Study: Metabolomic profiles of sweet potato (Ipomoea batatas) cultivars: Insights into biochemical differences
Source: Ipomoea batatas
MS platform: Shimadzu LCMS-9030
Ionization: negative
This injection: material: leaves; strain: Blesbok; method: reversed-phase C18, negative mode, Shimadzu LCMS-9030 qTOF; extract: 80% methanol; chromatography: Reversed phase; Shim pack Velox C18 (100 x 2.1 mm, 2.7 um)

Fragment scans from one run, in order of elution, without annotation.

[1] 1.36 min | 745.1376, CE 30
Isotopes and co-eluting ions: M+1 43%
#ProductMz, rel. int.
353.0892, 26
375.0720, 21
391.0428, 100
451.2360, 10

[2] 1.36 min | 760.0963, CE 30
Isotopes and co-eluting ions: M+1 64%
#ProductMz, rel. int.
407.0100, 100
407.7516, 47

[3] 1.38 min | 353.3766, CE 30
#ProductMz, rel. int.
107.0502, 3
111.0449, 2
127.0392, 4
134.0371, 12
135.0448, 87
155.0346, 3
161.0240, 5
171.0302, 2
173.0452, 3
179.0347, 33
191.0559, 100
191.1397, 4

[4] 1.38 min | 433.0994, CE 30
#ProductMz, rel. int.
168.0062, 100
433.1032, 49

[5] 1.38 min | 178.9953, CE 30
#ProductMz, rel. int.
135.0460, 100

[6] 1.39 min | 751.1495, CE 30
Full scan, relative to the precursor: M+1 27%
#ProductMz, rel. int.
375.0707, 100

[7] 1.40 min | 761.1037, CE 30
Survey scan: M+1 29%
#ProductMz, rel. int.
407.0074, 100
547.0419, 26
701.3746, 16

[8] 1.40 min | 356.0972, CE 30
#ProductMz, rel. int.
180.0425, 52
193.0580, 100

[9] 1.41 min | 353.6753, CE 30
#ProductMz, rel. int.
111.0451, 4
127.0393, 6
134.0370, 7
135.0440, 75
136.0226, 3
136.0483, 73
162.0276, 5
173.0467, 3
174.0476, 4
179.0349, 30
180.0385, 39
191.0563, 100
192.0595, 88

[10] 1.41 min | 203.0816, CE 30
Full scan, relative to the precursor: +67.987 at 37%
#ProductMz, rel. int.
116.0500, 100

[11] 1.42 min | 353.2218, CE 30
#ProductMz, rel. int.
107.0493, 2
111.0447, 2
127.0395, 4
134.0371, 9
135.0448, 80
135.1115, 2
161.0240, 3
173.0452, 4
179.0345, 35
191.0559, 100
191.1393, 3

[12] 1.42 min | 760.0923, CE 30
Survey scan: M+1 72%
#ProductMz, rel. int.
406.0036, 25
407.0037, 100
408.0172, 84
425.0226, 42

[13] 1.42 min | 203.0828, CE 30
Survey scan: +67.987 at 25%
#ProductMz, rel. int.
116.0496, 100

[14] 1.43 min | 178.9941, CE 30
#ProductMz, rel. int.
149.4255, 100

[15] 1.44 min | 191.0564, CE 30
#ProductMz, rel. int.
111.0071, 100

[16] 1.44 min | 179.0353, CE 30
#ProductMz, rel. int.
134.0382, 100

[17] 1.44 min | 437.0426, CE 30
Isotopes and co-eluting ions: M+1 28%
#ProductMz, rel. int.
179.0351, 24
216.9906, 100
234.9929, 50
262.9835, 29
275.0257, 26
391.0419, 30

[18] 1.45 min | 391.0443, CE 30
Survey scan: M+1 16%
#ProductMz, rel. int.
135.0450, 23
173.0011, 23
216.9917, 100

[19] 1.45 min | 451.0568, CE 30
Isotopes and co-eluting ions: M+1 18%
#ProductMz, rel. int.
179.0348, 48
190.9651, 13
191.0546, 100
353.0896, 20

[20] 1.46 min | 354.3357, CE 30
#ProductMz, rel. int.
108.0529, 3
111.0457, 2
122.0201, 2
127.0400, 4
133.0298, 3
134.0373, 9
135.0442, 88
136.0482, 84
161.0233, 4
162.0278, 6
173.0456, 5
174.0504, 4
179.0349, 33
180.0379, 37
191.0557, 100
192.0597, 86
192.1467, 3

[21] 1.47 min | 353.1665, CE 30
#ProductMz, rel. int.
111.0444, 3
127.0390, 4
134.0369, 9
135.0447, 84
135.1131, 2
161.0239, 4
173.0454, 3
179.0348, 33
191.0559, 100
191.1398, 2
191.1519, 2

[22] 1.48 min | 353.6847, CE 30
#ProductMz, rel. int.
107.0485, 2
112.0466, 3
127.0392, 4
128.0437, 2
134.0365, 3
135.0444, 72
136.0482, 66
156.0398, 2
161.0211, 3
162.0269, 4
173.0451, 3
174.0499, 3
179.0349, 15
180.0380, 33
191.0557, 100
191.1457, 3
192.0592, 72

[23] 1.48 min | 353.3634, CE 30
#ProductMz, rel. int.
107.0498, 2
111.0443, 3
127.0399, 4
134.0369, 11
135.0447, 86
135.1109, 3
155.0339, 2
161.0240, 5
173.0460, 3
179.0345, 31
191.0559, 100
191.1393, 3

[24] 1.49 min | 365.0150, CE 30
#ProductMz, rel. int.
120.9950, 61
122.9752, 54
153.0187, 100
210.9929, 75

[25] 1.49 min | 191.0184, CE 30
#ProductMz, rel. int.
111.0079, 100
153.0185, 47

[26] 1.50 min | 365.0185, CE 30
#ProductMz, rel. int.
120.9945, 100

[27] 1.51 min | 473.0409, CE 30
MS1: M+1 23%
#ProductMz, rel. int.
135.0475, 31
179.0351, 69
191.0553, 100
375.0695, 47

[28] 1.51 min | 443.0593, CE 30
#ProductMz, rel. int.
135.0452, 22
179.0357, 62
191.0547, 100
201.0165, 66
375.0703, 59

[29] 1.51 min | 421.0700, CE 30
#ProductMz, rel. int.
135.0457, 7
157.0241, 13
179.0341, 28
201.0169, 79
259.0313, 5
375.0694, 100

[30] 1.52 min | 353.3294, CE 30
#ProductMz, rel. int.
107.0498, 2
111.0447, 3
127.0398, 3
134.0372, 8
135.0448, 83
161.0244, 4
173.0453, 3
179.0348, 35
191.0560, 100
191.1383, 3
191.1497, 2

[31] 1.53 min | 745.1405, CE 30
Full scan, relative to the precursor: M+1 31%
#ProductMz, rel. int.
353.0873, 11
375.0696, 13
391.0439, 100

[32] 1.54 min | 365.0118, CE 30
#ProductMz, rel. int.
119.0496, 33
153.0191, 47
210.9913, 100

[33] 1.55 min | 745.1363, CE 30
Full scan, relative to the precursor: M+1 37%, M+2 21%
#ProductMz, rel. int.
247.2420, 4
353.0913, 14
391.0435, 100

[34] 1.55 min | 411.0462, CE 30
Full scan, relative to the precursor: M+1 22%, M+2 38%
#ProductMz, rel. int.
135.0443, 39
179.0360, 25
201.0153, 100
375.0698, 83

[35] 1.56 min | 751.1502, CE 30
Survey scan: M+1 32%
#ProductMz, rel. int.
375.0707, 100
377.0685, 4

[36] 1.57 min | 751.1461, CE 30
#ProductMz, rel. int.
375.0701, 100

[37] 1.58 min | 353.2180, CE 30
#ProductMz, rel. int.
111.0447, 3
127.0396, 3
134.0371, 10
135.0447, 85
161.0236, 4
173.0448, 3
179.0345, 34
191.0557, 100
191.1376, 3
191.1490, 2

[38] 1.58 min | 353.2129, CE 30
#ProductMz, rel. int.
111.0448, 3
127.0393, 4
134.0369, 9
135.0446, 87
135.1208, 3
161.0241, 4
173.0453, 4
179.0348, 35
191.0559, 100
191.1377, 3

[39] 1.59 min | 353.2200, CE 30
#ProductMz, rel. int.
107.0501, 2
111.0444, 2
127.0393, 4
134.0366, 9
135.0446, 85
155.0340, 2
161.0242, 4
173.0451, 3
179.0345, 35
191.0558, 100
191.1372, 3
191.1474, 3

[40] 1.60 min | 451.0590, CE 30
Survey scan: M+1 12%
#ProductMz, rel. int.
179.0353, 43
191.0552, 100

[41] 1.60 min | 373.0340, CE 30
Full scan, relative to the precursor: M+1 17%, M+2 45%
#ProductMz, rel. int.
149.0598, 100
149.6236, 25
177.0194, 32
237.0385, 48

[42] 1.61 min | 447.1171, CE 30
#ProductMz, rel. int.
152.0106, 100
447.1128, 72

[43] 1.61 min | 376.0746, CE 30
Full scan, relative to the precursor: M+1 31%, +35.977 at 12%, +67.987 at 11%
#ProductMz, rel. int.
134.0368, 66
180.0392, 100
201.0148, 90
202.0193, 83

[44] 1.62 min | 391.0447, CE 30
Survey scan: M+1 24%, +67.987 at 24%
#ProductMz, rel. int.
216.9905, 100

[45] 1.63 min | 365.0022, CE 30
#ProductMz, rel. int.
120.9939, 100

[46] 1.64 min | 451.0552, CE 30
#ProductMz, rel. int.
179.0348, 100
191.0557, 82

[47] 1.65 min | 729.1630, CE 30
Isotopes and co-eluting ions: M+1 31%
#ProductMz, rel. int.
375.0697, 100

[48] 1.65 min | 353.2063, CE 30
#ProductMz, rel. int.
127.0396, 3
134.0366, 10
135.0445, 85
155.0352, 2
161.0240, 5
173.0449, 4
179.0346, 38
191.0560, 100
191.1369, 3
191.1511, 2

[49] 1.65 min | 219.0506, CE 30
#ProductMz, rel. int.
111.0083, 100

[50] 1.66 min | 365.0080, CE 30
#ProductMz, rel. int.
150.4452, 41
153.0205, 100

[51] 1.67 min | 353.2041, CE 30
#ProductMz, rel. int.
111.0446, 3
127.0404, 3
134.0371, 7
135.0444, 84
135.1180, 2
161.0241, 4
179.0348, 29
191.0554, 100
191.1401, 3
191.1477, 3

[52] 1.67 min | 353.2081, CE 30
#ProductMz, rel. int.
127.0395, 4
134.0374, 6
135.0446, 73
161.0247, 3
173.0457, 3
179.0345, 32
191.0559, 100
191.1303, 2

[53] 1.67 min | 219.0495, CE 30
#ProductMz, rel. int.
111.0095, 100

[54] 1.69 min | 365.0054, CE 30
#ProductMz, rel. int.
120.9967, 100
271.5645, 27

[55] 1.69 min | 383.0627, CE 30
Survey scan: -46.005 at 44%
#ProductMz, rel. int.
237.0403, 100

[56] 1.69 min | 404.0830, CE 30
#ProductMz, rel. int.
135.0467, 48
161.0240, 100
203.0358, 27

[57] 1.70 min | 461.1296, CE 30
#ProductMz, rel. int.
209.0451, 100

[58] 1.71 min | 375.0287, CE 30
#ProductMz, rel. int.
134.0364, 21
135.0448, 45
157.0264, 22
179.0342, 21
201.0171, 100

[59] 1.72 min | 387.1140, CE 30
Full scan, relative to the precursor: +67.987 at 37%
#ProductMz, rel. int.
119.0356, 100

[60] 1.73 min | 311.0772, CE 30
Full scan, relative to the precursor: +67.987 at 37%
#ProductMz, rel. int.
173.0460, 100

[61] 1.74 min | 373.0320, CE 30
#ProductMz, rel. int.
149.0587, 100

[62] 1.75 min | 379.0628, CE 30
#ProductMz, rel. int.
173.0454, 100

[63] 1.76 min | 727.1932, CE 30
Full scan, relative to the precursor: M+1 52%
#ProductMz, rel. int.
175.0250, 100

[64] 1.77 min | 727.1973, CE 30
#ProductMz, rel. int.
175.0237, 100
385.3625, 33

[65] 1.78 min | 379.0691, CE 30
#ProductMz, rel. int.
173.0461, 100

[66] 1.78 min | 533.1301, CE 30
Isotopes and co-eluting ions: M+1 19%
#ProductMz, rel. int.
191.0560, 100

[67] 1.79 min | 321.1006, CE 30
#ProductMz, rel. int.
154.6868, 100

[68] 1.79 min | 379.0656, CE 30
#ProductMz, rel. int.
173.0452, 100

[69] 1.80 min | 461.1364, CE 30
#ProductMz, rel. int.
137.0238, 95
179.0364, 99
239.0551, 100

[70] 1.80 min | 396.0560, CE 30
#ProductMz, rel. int.
122.2483, 32
173.0463, 100

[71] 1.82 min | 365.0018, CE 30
#ProductMz, rel. int.
119.0491, 45
120.9958, 100

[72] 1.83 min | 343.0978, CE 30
#ProductMz, rel. int.
133.6973, 100

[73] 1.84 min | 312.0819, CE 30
#ProductMz, rel. int.
137.0235, 100

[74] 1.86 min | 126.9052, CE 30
#ProductMz, rel. int.
126.9036, 100
